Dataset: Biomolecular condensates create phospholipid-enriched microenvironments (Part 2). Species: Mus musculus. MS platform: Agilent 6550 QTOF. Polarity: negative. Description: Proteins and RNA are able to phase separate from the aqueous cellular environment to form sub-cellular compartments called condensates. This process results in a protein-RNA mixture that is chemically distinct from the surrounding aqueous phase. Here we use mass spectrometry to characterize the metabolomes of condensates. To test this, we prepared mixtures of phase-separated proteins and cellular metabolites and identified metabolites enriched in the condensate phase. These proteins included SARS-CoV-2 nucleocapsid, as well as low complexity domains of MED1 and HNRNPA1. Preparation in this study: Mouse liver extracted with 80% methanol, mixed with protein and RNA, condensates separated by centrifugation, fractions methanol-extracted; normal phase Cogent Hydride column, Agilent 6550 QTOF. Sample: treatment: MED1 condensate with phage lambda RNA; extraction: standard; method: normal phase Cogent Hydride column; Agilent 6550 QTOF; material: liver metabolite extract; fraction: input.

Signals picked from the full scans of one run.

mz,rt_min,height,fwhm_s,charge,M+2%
361.899,23.05,3.3e4,120,-,-
381.978,23.05,1.9e4,102,-,-
510.877,23.05,1.8e4,97,-,-
771.806,23.05,1.3e4,59,-,-
616.880,23.05,1.2e4,83,-,-
480.369,23.05,1.2e4,40,-,-
596.344,23.05,9.2e3,31,-,-
612.355,23.05,8.0e3,10,-,-
761.310,23.05,8.0e3,19,-,-
655.837,23.05,6.6e3,10,-,-
260.956,23.06,4.5e4,143,-,-
173.958,23.06,4.3e4,236,-,-
456.888,23.06,2.2e4,80,-,-
649.823,23.06,2.0e4,71,-,-
557.865,23.06,1.6e4,79,-,-
426.899,23.06,1.5e4,11,-,-
324.918,23.06,1.3e4,71,-,-
294.944,23.06,1.2e4,72,-,-
421.919,23.06,8.9e3,68,-,-
560.368,23.06,8.1e3,21,-,-
773.806,23.06,7.0e3,7,-,-
262.954,23.06,6.8e3,10,-,-
378.944,23.08,2.3e4,113,-,-
419.921,23.08,1.5e4,95,-,-
478.872,23.08,1.3e4,65,-,-
439.926,23.08,1.2e4,69,-,-
585.862,23.08,1.1e4,64,-,-
753.802,23.08,8.7e3,36,-,-
170.019,23.08,7.4e3,12,-,-
427.383,23.09,2.2e4,81,-,-
509.879,23.09,1.8e4,93,-,-
508.881,23.09,1.2e4,68,-,-
615.885,23.09,1.1e4,58,-,-
354.909,23.09,8.4e3,33,-,-
382.404,23.09,7.5e3,9,-,-
512.910,23.11,2.5e4,114,-,-
426.885,23.11,1.4e4,7,-,-
366.391,23.11,9.8e3,29,-,-
808.817,23.11,7.5e3,16,-,-
724.843,23.11,6.6e3,9,-,-
425.912,23.13,1.9e4,96,-,-
397.917,23.13,1.3e4,29,-,-
261.919,23.13,1.1e4,68,-,-
405.904,23.14,2.8e4,142,-,-
449.885,23.14,1.4e4,10,-,-
449.909,23.14,1.3e4,10,-,-
197.958,23.14,1.3e4,89,-,-
422.951,23.14,1.1e4,83,-,-
312.903,23.16,2.3e4,120,-,-
314.055,23.16,1.2e4,73,-,-
434.889,23.16,1.1e4,68,-,-
289.263,23.16,8.5e3,10,-,-
547.850,23.16,8.4e3,22,-,-
464.924,23.16,7.2e3,17,-,-
541.905,23.18,1.4e4,88,-,-
397.912,23.18,1.2e4,24,-,-
632.859,23.18,1.1e4,73,-,-
681.844,23.18,8.5e3,32,-,-
156.003,23.19,2.7e4,235,-,-
156.021,23.21,1.1e4,27,-,-
526.892,23.21,1.0e4,74,-,-
513.903,23.21,9.2e3,11,-,-
760.811,23.21,8.2e3,23,-,-
136.992,23.23,1.9e4,113,-,-
242.963,23.26,1.1e4,14,-,-
344.939,23.31,2.0e4,44,-,-
527.890,23.34,2.2e4,112,-,-
115.921,23.34,9.7e3,73,-,-
339.925,23.36,7.8e3,16,-,-
331.918,23.38,1.1e4,78,-,-
543.897,23.38,9.0e3,38,-,-
513.910,23.38,8.6e3,9,-,-
272.089,23.43,8.1e3,14,-,-
528.887,23.46,2.5e4,127,-,-
673.825,23.46,8.0e3,6,-,-
481.889,23.46,7.9e3,14,-,-
449.909,23.49,1.2e4,8,-,-
674.821,23.51,8.3e3,13,-,-
397.918,23.52,1.1e4,12,-,-
513.904,23.56,9.2e3,18,-,-
339.925,23.57,8.6e3,30,-,-
156.021,23.59,9.9e3,7,-,-
422.919,23.62,1.3e4,90,-,-
317.945,23.64,2.3e4,131,-,-
480.368,23.64,7.3e3,9,-,-
673.826,23.64,7.0e3,7,-,-
438.929,23.66,2.7e4,139,-,-
285.981,23.66,2.6e4,9,-,-
215.068,23.67,4.0e4,116,-,-
199.954,23.67,8.0e3,19,-,-
42.002,23.69,9.2e3,33,-,-
317.046,23.69,9.0e3,66,-,-
513.909,23.69,8.3e3,27,-,-
304.927,23.71,2.3e4,136,-,-
329.923,23.71,9.4e3,72,-,-
420.918,23.72,2.1e4,112,-,-
318.942,23.72,1.7e4,106,-,-
285.962,23.72,1.6e4,7,-,-
61.018,23.72,1.4e4,98,-,-
397.915,23.72,9.7e3,27,-,-
631.862,23.74,1.0e4,76,-,-
374.898,23.76,8.1e3,11,-,-
487.050,23.79,1.6e4,88,-,-
395.869,23.79,1.1e4,10,-,-
524.892,23.81,7.9e3,11,-,-
163.988,23.82,8.3e3,10,-,-
246.995,23.84,1.2e4,20,-,-
213.970,23.86,9.7e3,22,-,-
341.003,23.87,1.4e4,88,-,-
285.983,23.91,2.6e4,81,-,-
404.907,23.91,1.1e4,66,-,-
347.935,23.91,8.1e3,36,-,-
299.991,23.92,9.1e3,21,-,-
980.016,23.92,8.6e3,70,-,-
330.920,23.94,3.6e4,168,-,-
233.078,23.94,3.2e4,114,-,-
272.089,23.94,8.9e3,22,-,-
315.948,23.95,4.5e4,177,-,-
360.951,23.95,2.2e4,140,-,-
423.917,23.97,3.3e4,160,-,-
437.932,23.97,1.9e4,101,-,-
332.914,23.99,1.9e4,108,-,-
450.908,23.99,1.5e4,97,-,-
464.925,23.99,9.7e3,36,-,-
255.233,23.99,8.7e3,14,-,-
211.974,24.00,1.3e4,90,-,-
255.981,24.00,9.2e3,25,-,-
330.960,24.02,2.8e4,160,-,-
163.988,24.02,9.7e3,11,-,-
198.955,24.04,4.2e4,384,-,-
168.989,24.04,1.3e4,73,-,-
344.939,24.05,2.4e4,70,-,-
346.936,24.07,3.5e4,188,-,-
449.905,24.07,1.5e4,69,-,-
270.994,24.07,1.3e4,84,-,-
345.999,24.09,3.9e4,218,-,-
343.004,24.10,1.5e4,86,-,-
329.964,24.12,1.5e4,97,-,-
119.035,24.12,1.3e4,97,-,-
505.061,24.12,9.7e3,69,-,-
345.939,24.17,2.6e4,154,-,-
226.987,24.17,2.3e4,167,-,-
167.019,24.17,1.5e4,94,-,-
134.993,24.19,1.0e4,78,-,-
1034.991,24.20,1.8e4,77,-,-
242.963,24.20,1.2e4,37,-,-
120.977,24.22,1.4e4,98,-,-
244.983,24.30,1.7e4,112,-,-
359.955,24.34,1.6e4,100,-,-
152.007,24.48,2.0e4,113,-,-
300.977,24.48,1.6e4,110,-,-
256.978,24.55,1.8e4,111,-,-
68.996,24.55,1.7e4,100,-,-
262.069,24.80,3.2e4,132,-,-
289.272,24.80,2.5e4,12,-,-
289.278,24.88,2.5e4,23,-,-
137.992,25.18,2.0e4,210,-,-
256.978,25.25,1.7e4,22,-,-
345.939,25.26,1.7e4,7,-,-
289.271,25.30,2.3e4,19,-,-
226.989,25.39,1.6e4,9,-,-
156.003,25.46,1.7e4,10,-,-
120.977,25.59,1.5e4,5,-,-
289.270,25.66,1.8e4,7,-,-
152.007,25.69,2.4e4,93,-,-
256.979,25.69,1.6e4,35,-,-
167.019,25.76,2.1e4,51,-,-
300.985,25.84,1.5e4,31,-,-
156.003,25.94,1.2e4,10,-,-
193.017,26.06,1.8e4,29,-,-
192.020,26.06,1.0e4,12,-,-
210.988,26.07,1.3e4,20,-,-
225.004,26.07,8.4e3,17,-,-
163.988,26.14,2.5e4,49,-,-
178.004,26.14,2.2e4,47,-,-
314.068,26.14,8.8e3,12,-,-
254.994,26.16,1.0e4,19,-,-
299.002,26.16,6.3e3,9,-,-
335.047,26.17,3.1e4,63,-,-
627.138,26.17,1.8e4,15,-,-
357.029,26.17,9.2e3,14,-,-
224.008,26.17,8.6e3,11,-,-
209.992,26.19,1.1e4,21,-,-
253.998,26.19,1.0e4,15,-,-
208.992,26.20,3.5e4,31,-,-
252.999,26.20,3.3e4,27,-,-
207.995,26.20,2.1e4,31,-,-
322.006,26.20,8.7e3,11,-,-
649.119,26.20,8.4e3,8,-,-
269.010,26.20,7.5e3,10,-,-
337.018,26.20,5.1e3,7,-,-
391.005,26.20,4.8e3,6,-,-
605.156,26.22,2.9e4,13,1,-
252.003,26.22,2.5e4,29,-,-
182.965,26.22,8.4e3,13,-,-
323.002,26.22,7.4e3,9,-,-
142.995,26.22,5.4e3,9,-,-
405.095,26.22,5.1e3,4,-,-
297.006,26.24,3.2e4,23,1,-
355.028,26.24,1.9e4,13,-,-
341.011,26.24,1.8e4,17,-,-
353.035,26.24,1.6e4,14,-,-
339.019,26.24,1.6e4,16,-,-
268.015,26.24,8.6e3,12,-,-
277.999,26.24,8.1e3,11,-,-
338.022,26.24,6.6e3,7,-,-
293.014,26.24,6.6e3,5,-,-
365.017,26.24,6.1e3,4,-,-
349.056,26.24,6.0e3,4,-,-
294.016,26.24,5.9e3,8,-,-
259.000,26.24,5.8e3,5,-,-
321.008,26.24,5.6e3,6,-,-
296.009,26.25,3.2e4,21,-,-
354.032,26.25,2.5e4,12,-,-
309.028,26.25,2.2e4,20,-,-
295.012,26.25,1.8e4,22,-,-
643.112,26.25,1.3e4,5,-,-
373.004,26.25,7.7e3,4,-,-
303.056,26.25,7.6e3,6,-,-
352.035,26.25,7.5e3,8,-,-
206.999,26.25,7.5e3,13,-,-
103.004,26.25,7.3e3,13,-,-
148.028,26.27,4.4e4,11,-,-
310.025,26.27,4.1e4,19,-,-
130.017,26.27,3.6e4,10,-,-
311.021,26.27,3.4e4,19,1,-
304.052,26.27,2.9e4,7,-,-
163.041,26.27,2.0e4,14,-,-
351.023,26.27,2.0e4,7,-,-
238.037,26.27,1.6e4,10,-,-
151.021,26.27,1.5e4,12,-,-
259.049,26.27,1.5e4,8,-,-
621.130,26.27,1.3e4,6,-,-
147.031,26.27,1.3e4,11,-,-
162.044,26.27,1.3e4,13,-,-
150.024,26.27,1.3e4,10,-,-
239.032,26.27,1.2e4,10,-,-
191.035,26.27,1.2e4,11,-,-
251.006,26.27,1.2e4,15,-,-
129.021,26.27,9.7e3,9,-,-
276.055,26.27,9.5e3,7,-,-
176.021,26.27,8.9e3,9,-,-
277.051,26.27,8.8e3,5,-,-
118.037,26.27,7.7e3,9,-,-
288.034,26.27,7.3e3,6,-,-
215.042,26.27,7.2e3,8,-,-
275.058,26.27,6.0e3,4,-,-
132.014,26.27,5.3e3,7,-,-
188.039,26.27,4.5e3,4,-,-
131.014,26.29,4.7e4,10,-,-
175.021,26.29,4.5e4,10,-,-
174.025,26.29,4.4e4,9,-,-
267.015,26.29,3.6e4,21,-,-
266.018,26.29,3.5e4,16,-,-
193.029,26.29,3.4e4,7,-,-
194.031,26.29,3.0e4,8,-,-
195.027,26.29,2.6e4,10,-,-
192.034,26.29,2.5e4,12,-,-
233.045,26.29,2.5e4,13,-,-
232.048,26.29,2.4e4,11,-,-
173.027,26.29,2.3e4,8,-,-
223.008,26.29,2.2e4,32,-,-
222.011,26.29,1.8e4,22,-,-
237.038,26.29,1.7e4,8,-,-
236.042,26.29,1.6e4,7,-,-
235.044,26.29,1.3e4,4,-,-
177.013,26.29,1.3e4,10,-,-
231.051,26.29,9.8e3,8,-,-
659.086,26.29,9.5e3,4,-,-
133.010,26.29,8.1e3,11,-,-
280.044,26.29,6.4e3,5,-,-
190.039,26.29,6.0e3,6,-,-
234.045,26.29,5.9e3,5,-,-
243.990,26.29,4.6e3,5,-,-
230.988,26.30,5.6e3,8,-,-
107.020,26.32,4.6e3,4,-,-
61.017,26.35,1.9e4,95,-,-
438.980,26.35,8.9e3,5,-,-
228.136,26.37,4.4e4,4,-,-
744.853,26.37,4.1e4,4,-,-
550.897,26.37,3.6e4,4,-,-
648.874,26.37,3.1e4,4,-,-
842.830,26.37,2.6e4,4,-,-
746.851,26.37,2.5e4,4,-,-
436.979,26.37,1.8e4,7,-,-
238.995,26.37,1.7e4,5,-,-
336.972,26.37,1.5e4,5,-,-
434.948,26.37,1.3e4,6,-,-
532.925,26.37,7.9e3,7,-,-
171.007,26.37,7.8e3,8,-,-
504.927,26.37,7.4e3,12,-,-
630.902,26.37,7.4e3,6,-,-
700.880,26.37,5.8e3,9,-,-
404.951,26.39,3.7e4,17,-,-
502.928,26.39,2.1e4,13,-,-
600.905,26.39,1.5e4,12,-,-
796.859,26.39,1.3e4,6,-,-
698.882,26.39,1.2e4,11,-,-
142.976,26.39,1.1e4,7,-,-
894.835,26.39,9.5e3,7,-,-
602.903,26.39,6.8e3,10,-,-
798.858,26.39,5.3e3,8,-,-
179.002,26.44,1.3e4,39,-,-
406.950,26.45,8.4e3,15,-,-
178.006,26.45,6.9e3,8,-,-
176.059,26.45,5.4e3,7,-,-
381.014,26.45,4.9e3,6,-,-
143.108,26.45,4.4e3,5,-,-
106.022,26.45,4.2e3,6,-,-
164.042,26.47,2.2e4,98,-,-
103.024,26.47,2.2e4,106,-,-
164.986,26.47,1.4e4,37,-,-
177.056,26.47,6.8e3,9,-,-
848.865,26.47,6.0e3,6,-,-
810.909,26.47,5.5e3,6,-,-
161.047,26.47,5.4e3,7,-,-
172.958,26.47,4.5e3,5,-,-
73.030,26.47,4.1e3,5,-,-
44.997,26.49,1.3e4,34,-,-
772.953,26.49,1.2e4,11,-,-
368.997,26.49,1.2e4,32,-,-
138.989,26.49,9.5e3,36,-,-
774.953,26.49,5.6e3,7,-,-
129.056,26.49,5.0e3,5,-,-
391.001,26.49,4.7e3,6,-,-
204.993,26.49,4.6e3,6,-,-
408.992,26.50,6.7e3,10,-,-
1035.992,26.50,6.5e3,8,-,-
486.956,26.50,6.1e3,8,-,-
72.993,26.50,5.6e3,6,-,-
171.140,26.50,5.1e3,6,-,-
440.998,26.50,4.6e3,6,-,-
734.997,26.52,1.6e4,15,-,-
736.997,26.52,6.5e3,7,-,-
162.044,26.54,2.0e4,97,-,-
368.000,26.54,9.5e3,19,-,-
171.070,26.54,7.0e3,4,-,-
697.041,26.55,2.5e4,26,-,-
279.049,26.55,1.3e4,68,-,-
343.056,26.55,1.1e4,26,-,-
188.023,26.55,7.1e3,11,-,-
699.041,26.55,7.0e3,11,-,-
115.921,26.55,6.7e3,14,-,-
388.979,26.57,1.0e4,18,-,-
1027.087,26.57,7.0e3,9,-,-
295.012,26.59,1.5e4,93,-,-
202.999,26.59,9.2e3,22,-,-
719.023,26.59,8.6e3,13,-,-
278.997,26.59,7.1e3,13,-,-
268.014,26.59,6.7e3,11,-,-
353.034,26.60,1.4e4,80,-,-
87.008,26.62,9.3e3,32,-,-
681.067,26.63,1.5e4,36,-,-
351.022,26.65,2.5e4,77,-,-
153.011,26.65,1.2e4,12,-,-
259.003,26.65,9.1e3,24,-,-
251.007,26.67,1.0e4,40,-,-
320.061,26.67,9.9e3,19,-,-
88.988,26.67,8.5e3,19,-,-
190.038,26.68,9.5e3,30,-,-
230.988,26.70,8.4e3,28,-,-
376.986,26.72,7.0e3,28,-,-
235.041,26.73,2.5e4,17,-,-
339.019,26.73,1.5e4,83,-,-
209.992,26.73,8.9e3,16,-,-
140.995,26.75,1.8e4,134,-,-
661.085,26.75,1.0e4,35,-,-
283.264,26.75,9.1e3,49,-,-
660.088,26.77,1.2e4,39,-,-
989.131,26.78,1.4e4,42,-,-
365.017,26.80,8.7e3,24,-,-
289.270,26.80,8.6e3,8,-,-
152.019,26.83,8.9e3,16,-,-
207.995,26.85,1.4e4,77,-,-
358.038,26.85,8.9e3,23,-,-
189.020,26.87,1.1e4,34,-,-
358.996,26.87,9.0e3,37,-,-
209.992,26.88,8.8e3,7,-,-
357.038,26.88,8.6e3,12,-,-
320.061,26.90,9.2e3,8,-,-
332.042,26.92,2.0e4,129,-,-
973.157,26.93,1.7e4,79,-,-
287.037,26.93,1.6e4,88,-,-
348.059,26.93,1.3e4,64,-,-
253.999,26.96,1.0e4,36,-,-
323.004,26.98,1.1e4,36,-,-
322.006,26.98,1.1e4,45,-,-
309.000,26.98,1.0e4,53,-,-
953.177,26.98,1.0e4,24,-,-
235.021,27.02,1.3e4,17,-,-
176.999,27.02,1.2e4,6,-,-
210.989,27.02,1.1e4,41,-,-
223.010,27.03,1.6e4,91,-,-
298.006,27.05,1.1e4,36,-,-
980.016,27.07,1.6e4,128,-,-
197.023,27.07,1.2e4,48,-,-
215.067,27.07,1.0e4,38,-,-
644.115,27.07,9.7e3,25,-,-
231.051,27.11,1.6e4,118,-,-
355.028,27.13,1.5e4,106,-,-
